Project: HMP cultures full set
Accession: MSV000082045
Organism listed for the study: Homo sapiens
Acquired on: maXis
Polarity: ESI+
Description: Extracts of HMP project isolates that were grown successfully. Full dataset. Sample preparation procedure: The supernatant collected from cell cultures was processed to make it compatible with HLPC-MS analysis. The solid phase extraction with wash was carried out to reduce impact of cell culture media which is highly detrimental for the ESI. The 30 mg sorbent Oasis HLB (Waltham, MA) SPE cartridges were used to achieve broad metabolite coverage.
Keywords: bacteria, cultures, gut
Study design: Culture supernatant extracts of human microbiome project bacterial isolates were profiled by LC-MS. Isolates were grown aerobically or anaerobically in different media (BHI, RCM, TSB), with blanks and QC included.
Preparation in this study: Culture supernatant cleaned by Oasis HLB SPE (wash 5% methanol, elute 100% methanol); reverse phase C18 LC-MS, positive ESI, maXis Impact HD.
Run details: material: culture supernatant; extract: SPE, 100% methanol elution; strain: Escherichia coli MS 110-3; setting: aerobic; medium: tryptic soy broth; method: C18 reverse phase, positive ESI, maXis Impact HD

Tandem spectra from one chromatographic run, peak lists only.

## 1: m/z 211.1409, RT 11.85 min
86.0867:16 98.0520:8 127.0828:7 138.1269:6 153.1189:7 155.0742:9 166.0479:5 168.0708:6 183.1437:13 195.1733:4 211.1410:100

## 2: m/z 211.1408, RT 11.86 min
85.0876:8 86.0885:19 91.0467:5 98.0527:5 110.0502:6 114.0851:13 123.0422:5 138.1210:7 154.0664:3 193.1278:4 211.1402:100

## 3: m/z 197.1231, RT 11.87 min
86.0921:11 113.9141:6 114.0629:14 137.0655:7 154.0726:6 168.0664:4 169.1267:10 172.9727:12 197.1235:100

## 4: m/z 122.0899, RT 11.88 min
103.0463:15 105.0619:100 106.0693:7 122.0901:33

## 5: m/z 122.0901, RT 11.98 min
79.0454:4 105.0617:100 106.0676:4 122.0893:28

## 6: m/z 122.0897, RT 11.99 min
79.0429:4 103.0436:4 105.0627:100 106.0666:17 122.0901:14

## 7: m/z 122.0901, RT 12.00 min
79.0464:8 103.0468:5 105.0625:100 106.0657:8 122.0930:21

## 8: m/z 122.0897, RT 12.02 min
79.0444:6 80.9392:3 104.8613:3 105.0631:100 106.0673:16 122.0929:20

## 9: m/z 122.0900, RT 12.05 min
79.0437:5 94.0558:3 105.0621:100 106.0683:3 107.0795:2 122.0894:28

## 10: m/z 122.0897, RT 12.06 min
79.0443:17 83.0526:4 105.0623:100 106.0677:19 107.0057:4 122.0908:20

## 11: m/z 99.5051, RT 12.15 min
78.9950:10 86.9964:45 87.9974:43 88.9944:18 90.9378:6 92.9449:10 96.0006:82 97.0028:100 97.9986:17

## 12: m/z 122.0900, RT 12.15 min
79.0448:6 99.9388:12 105.0628:100 108.9455:7 109.9392:4 122.0893:34

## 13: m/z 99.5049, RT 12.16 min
77.9903:12 79.0093:8 83.9869:8 84.9383:8 86.9959:100 87.9959:76 88.9944:17 90.9404:8 96.0021:74 97.0025:89 97.1308:11

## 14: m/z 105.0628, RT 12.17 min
79.0471:9 87.9960:9 103.0478:16 105.0633:100

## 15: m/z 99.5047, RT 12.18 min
74.9277:5 78.9992:5 79.9878:7 86.9963:45 87.9952:17 90.9391:3 92.9416:4 96.0016:53 97.0014:100 98.0003:14

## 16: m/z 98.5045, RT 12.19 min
82.9890:11 83.9923:10 85.9956:8 86.9950:73 87.9925:16 88.1187:10 88.9923:8 90.9403:23 95.9745:4 96.0018:100 96.0386:4 96.0644:5 96.9493:9 97.0021:37

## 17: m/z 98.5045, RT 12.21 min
77.9910:31 85.9967:11 86.9956:100 87.9983:18 88.9943:7 90.9392:11 95.0036:7 96.0029:92 97.0010:54

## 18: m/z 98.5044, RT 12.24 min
77.9903:10 85.9955:5 86.9961:84 87.9972:8 95.0045:14 96.0016:100 97.0014:14

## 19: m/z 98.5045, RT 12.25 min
76.9913:2 77.9891:3 85.9984:6 86.9956:100 89.9336:3 92.9349:2 95.0030:2 96.0013:64 97.0020:8

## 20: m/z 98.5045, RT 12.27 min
74.9663:3 76.9915:4 80.9314:3 81.9907:3 86.0010:2 86.9960:100 87.0938:3 87.9961:3 88.0157:4 90.9386:7 95.0042:4 96.0020:57 97.0021:19

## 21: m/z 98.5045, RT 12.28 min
77.9915:4 85.9978:4 86.9955:92 87.0838:4 87.9975:4 88.9428:3 90.9443:5 95.0044:8 96.0010:100 96.1344:3 96.9959:8

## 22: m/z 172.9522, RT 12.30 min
84.9481:10 87.0549:10 90.8843:7 96.9284:7 105.0318:13 108.9069:12 111.0204:8 111.9129:7 113.9575:8 118.9119:12 121.0184:8 125.9586:7 130.9216:6 131.9238:61 131.9622:11 139.0518:8 140.9792:7 143.9901:7 146.0241:12 148.9992:7 149.9333:100 150.9370:7 151.9305:17 151.9597:8 167.9472:22 167.9716:9 169.9424:7 169.9806:13

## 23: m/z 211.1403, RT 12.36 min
83.0774:6 84.9535:9 86.0872:20 98.0538:21 131.9289:6 138.1208:8 143.9913:5 147.9274:6 154.0883:6 164.8675:3 167.0101:5 168.9393:4 170.9679:7 183.1396:4 211.1400:100

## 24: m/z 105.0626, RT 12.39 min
77.0285:8 79.0447:6 88.9436:6 103.0484:12 105.0637:100

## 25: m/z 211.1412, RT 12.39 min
80.9349:7 84.9492:10 99.0382:8 108.9083:7 138.1143:10 143.9938:14 147.9481:8 154.0683:5 157.9566:11 161.9977:6 164.9822:7 166.9621:12 168.9402:9 193.1506:7 211.1417:100

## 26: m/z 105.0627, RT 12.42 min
79.0474:24 81.0222:10 105.0639:100

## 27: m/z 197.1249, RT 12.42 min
76.9167:10 84.9511:6 113.9601:12 115.9520:11 116.9917:9 124.9686:7 126.0663:11 126.0822:10 131.9480:7 131.9768:6 134.9971:9 138.9899:4 148.9568:6 151.9758:10 154.0705:7 154.9625:10 172.0306:11 178.0569:9 181.9492:10 188.9247:11 190.0339:6 197.1229:100

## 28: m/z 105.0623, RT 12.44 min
79.0440:13 83.9205:8 103.0510:18 105.0625:100

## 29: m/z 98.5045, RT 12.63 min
86.9948:100 88.0140:9 90.9408:6 96.0018:63

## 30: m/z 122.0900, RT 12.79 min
79.0450:4 84.9528:3 90.9432:3 103.0471:10 105.0625:100 106.0662:11 107.0653:4 122.0909:37

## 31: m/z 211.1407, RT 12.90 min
84.9492:3 86.0870:5 98.0509:9 100.9819:3 114.0869:3 138.1197:3 149.0044:2 149.9393:4 153.0610:4 154.0694:11 155.0694:6 165.0023:5 168.9211:3 183.1464:15 186.9343:3 187.0729:5 189.0768:5 194.9922:4 196.1203:3 211.1411:100

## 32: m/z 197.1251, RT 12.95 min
100.9355:3 135.0836:6 139.0274:3 141.1344:6 154.0693:10 156.9460:3 157.0425:3 169.1234:4 197.1239:100

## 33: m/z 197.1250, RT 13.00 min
74.9251:3 98.0533:4 124.1043:4 133.9309:3 146.0412:7 154.0664:9 166.0617:7 169.1301:13 172.9294:2 174.9858:4 197.1261:100
